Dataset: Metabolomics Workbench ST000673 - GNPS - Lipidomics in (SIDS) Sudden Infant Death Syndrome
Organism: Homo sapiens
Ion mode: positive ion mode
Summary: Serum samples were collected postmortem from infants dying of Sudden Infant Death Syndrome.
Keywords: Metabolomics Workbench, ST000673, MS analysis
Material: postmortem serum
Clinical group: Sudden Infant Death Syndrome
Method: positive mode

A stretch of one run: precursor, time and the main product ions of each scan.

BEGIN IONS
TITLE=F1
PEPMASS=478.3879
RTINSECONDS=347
88.078 63
88.114 999
165.092 23
171.102 23
371.099 23
428.364 234
445.396 37
460.393 25
461.358 142
478.389 847
END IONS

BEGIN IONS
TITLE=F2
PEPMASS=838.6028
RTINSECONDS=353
184.073 125
651.532 40
652.536 57
653.541 347
780.553 999
END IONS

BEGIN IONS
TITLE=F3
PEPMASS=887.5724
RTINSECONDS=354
184.075 167
308.013 58
341.305 76
627.537 999
756.551 441
756.578 187
810.489 70
827.508 47
879.076 49
887.576 300
END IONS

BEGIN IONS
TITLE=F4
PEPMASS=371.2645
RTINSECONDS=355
59.060 32
136.933 45
162.947 214
176.149 38
222.024 67
240.036 37
245.218 30
264.271 77
362.258 303
371.266 999
END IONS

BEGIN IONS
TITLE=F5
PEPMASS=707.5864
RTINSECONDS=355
184.073 150
185.076 79
186.078 109
187.082 30
188.080 8
689.585 11
707.587 999
END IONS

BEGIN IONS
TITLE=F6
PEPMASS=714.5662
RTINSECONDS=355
184.073 351
502.494 28
542.488 184
543.494 38
573.487 156
666.481 397
667.488 32
685.551 16
703.575 999
704.580 168
END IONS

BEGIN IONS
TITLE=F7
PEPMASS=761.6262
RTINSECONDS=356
184.073 247
703.574 999
761.623 181
END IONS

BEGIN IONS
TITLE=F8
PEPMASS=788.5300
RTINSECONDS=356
184.073 35
203.181 9
269.231 8
361.273 42
603.535 237
647.503 719
730.514 7
730.542 9
786.008 11
788.528 999
END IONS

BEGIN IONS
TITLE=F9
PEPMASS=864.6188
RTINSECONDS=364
184.074 109
522.524 58
540.534 120
777.579 19
804.531 20
806.568 999
846.618 12
864.624 430
END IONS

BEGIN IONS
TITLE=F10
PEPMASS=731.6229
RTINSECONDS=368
125.000 21
184.073 999
185.076 340
186.078 139
713.585 51
END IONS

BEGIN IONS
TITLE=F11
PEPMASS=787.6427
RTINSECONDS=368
184.072 272
185.077 14
478.339 18
544.506 12
602.523 17
668.494 26
727.570 123
728.499 12
729.590 999
767.551 10
END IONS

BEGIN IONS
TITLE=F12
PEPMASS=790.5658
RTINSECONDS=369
184.073 257
605.541 123
649.517 88
703.570 131
732.553 650
751.572 69
756.554 177
757.548 131
782.570 103
790.568 999
END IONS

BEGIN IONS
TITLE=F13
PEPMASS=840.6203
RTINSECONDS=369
184.073 127
654.553 12
655.557 87
782.569 999
END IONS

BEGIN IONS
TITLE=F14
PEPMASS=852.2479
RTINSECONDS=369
184.071 910
185.077 174
341.012 128
355.068 254
793.485 127
794.569 765
807.553 246
807.582 216
808.581 816
852.254 999
END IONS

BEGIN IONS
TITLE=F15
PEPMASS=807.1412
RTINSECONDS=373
86.098 30
125.000 67
166.063 11
184.073 999
185.076 116
496.340 17
803.982 17
804.989 26
END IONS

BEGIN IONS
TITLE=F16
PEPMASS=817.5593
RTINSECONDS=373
184.074 221
550.328 19
645.483 166
769.470 180
770.474 21
806.567 999
807.568 177
808.574 73
809.579 50
810.584 39
END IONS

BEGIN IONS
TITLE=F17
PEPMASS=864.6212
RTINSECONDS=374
184.073 104
806.569 999
864.623 188
END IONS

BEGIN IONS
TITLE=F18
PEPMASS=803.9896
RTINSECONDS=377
184.073 370
185.077 36
599.502 25
621.483 218
745.478 231
758.573 148
782.568 769
783.572 999
784.576 426
END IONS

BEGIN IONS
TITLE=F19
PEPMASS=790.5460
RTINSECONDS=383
184.073 34
339.291 11
605.550 577
649.520 858
758.563 12
782.565 12
790.546 999
END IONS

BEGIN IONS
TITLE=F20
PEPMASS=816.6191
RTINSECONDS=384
184.073 149
631.565 56
675.536 27
758.570 999
808.590 32
816.609 316
END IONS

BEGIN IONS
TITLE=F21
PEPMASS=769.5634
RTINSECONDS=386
184.074 229
575.502 32
580.538 134
597.485 103
628.528 108
721.478 151
758.568 999
759.570 129
760.574 33
769.563 441
END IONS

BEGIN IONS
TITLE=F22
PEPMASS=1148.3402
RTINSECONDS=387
184.073 50
597.482 42
721.476 77
758.568 677
758.620 19
759.575 43
780.546 999
781.540 42
781.563 35
1148.340 306
END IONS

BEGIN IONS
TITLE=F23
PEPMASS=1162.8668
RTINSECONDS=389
184.073 166
758.567 999
759.571 435
781.557 114
782.566 378
783.568 174
784.580 844
785.584 220
808.582 221
809.585 119
END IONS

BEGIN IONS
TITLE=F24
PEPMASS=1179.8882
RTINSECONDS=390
184.073 175
758.565 993
759.572 293
782.564 345
783.570 168
784.581 999
785.585 246
790.579 43
808.584 182
809.584 88
END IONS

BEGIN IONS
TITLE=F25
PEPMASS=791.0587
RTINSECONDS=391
124.999 30
184.073 999
185.076 62
550.325 32
551.336 18
605.551 62
606.556 80
758.568 64
782.569 43
791.052 113
END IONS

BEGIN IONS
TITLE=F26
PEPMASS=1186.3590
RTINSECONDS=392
758.567 404
780.551 302
782.564 247
784.582 509
804.556 233
806.566 880
807.567 322
808.587 291
830.572 195
1186.350 999
END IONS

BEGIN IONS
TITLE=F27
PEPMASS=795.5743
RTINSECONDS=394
184.073 264
185.075 24
601.526 22
623.501 131
747.488 151
782.564 21
783.567 21
784.584 999
785.587 153
786.599 24
END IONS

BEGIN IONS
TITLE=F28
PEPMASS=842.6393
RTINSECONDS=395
184.073 125
759.571 11
784.584 999
842.634 222
END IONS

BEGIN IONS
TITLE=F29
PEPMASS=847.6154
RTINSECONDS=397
184.072 825
185.076 120
628.542 116
732.609 222
748.526 134
759.555 113
759.586 138
760.572 999
787.470 275
787.495 122
END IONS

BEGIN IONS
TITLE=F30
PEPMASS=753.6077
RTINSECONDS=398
570.522 561
612.532 56
694.513 999
731.600 23
END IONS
